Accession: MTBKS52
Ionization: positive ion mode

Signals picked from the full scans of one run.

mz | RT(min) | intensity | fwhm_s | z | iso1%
658.651 | 14.95 | 1.0e1 | 4 | - | -
137.972 | 14.95 | 1.0e1 | 3 | - | -
165.997 | 14.96 | 2.6e1 | 12 | - | -
506.487 | 14.96 | 2.0e1 | 4 | - | -
113.965 | 14.96 | 1.7e1 | 4 | - | -
246.892 | 14.96 | 1.1e1 | 4 | - | -
124.972 | 14.96 | 9.1e0 | 5 | - | -
114.019 | 14.97 | 2.6e1 | 4 | - | -
576.566 | 14.97 | 2.4e1 | 5 | - | -
508.294 | 14.97 | 2.1e1 | 6 | - | -
616.593 | 14.97 | 1.3e1 | 2 | - | -
595.605 | 14.97 | 1.0e1 | 4 | - | -
113.515 | 14.97 | 8.1e0 | 2 | - | -
284.923 | 14.98 | 4.2e1 | 14 | - | -
263.246 | 14.98 | 1.9e1 | 5 | - | -
632.626 | 14.98 | 1.6e1 | 5 | - | -
682.160 | 14.98 | 1.1e1 | 5 | - | -
319.313 | 14.98 | 8.1e0 | 5 | - | -
524.527 | 14.98 | 2.8e1 | 3 | - | -
542.215 | 14.98 | 2.1e1 | 5 | - | -
639.166 | 14.98 | 1.3e1 | 6 | - | -
223.995 | 14.99 | 3.7e1 | 3 | - | -
467.293 | 14.99 | 3.3e1 | 17 | - | -
543.219 | 14.99 | 2.2e1 | 4 | - | -
100.964 | 14.99 | 2.2e1 | 7 | - | -
553.554 | 14.99 | 2.0e1 | 6 | - | -
117.965 | 14.99 | 1.9e1 | 10 | - | -
509.512 | 14.99 | 1.2e1 | 3 | - | -
597.639 | 14.99 | 1.0e1 | 5 | - | -
447.264 | 15.00 | 2.8e1 | 3 | - | -
494.487 | 15.00 | 2.2e1 | 3 | - | -
661.668 | 15.00 | 9.7e0 | 4 | - | -
172.986 | 15.00 | 9.1e0 | 5 | - | -
505.261 | 15.01 | 2.8e1 | 2 | 1 | 25
552.557 | 15.01 | 2.7e1 | 8 | - | -
302.987 | 15.02 | 2.6e1 | 4 | - | -
311.263 | 15.02 | 1.5e1 | 4 | - | -
158.987 | 15.02 | 1.4e1 | 6 | - | -
523.513 | 15.02 | 1.4e1 | 5 | - | -
492.462 | 15.02 | 1.3e1 | 3 | - | -
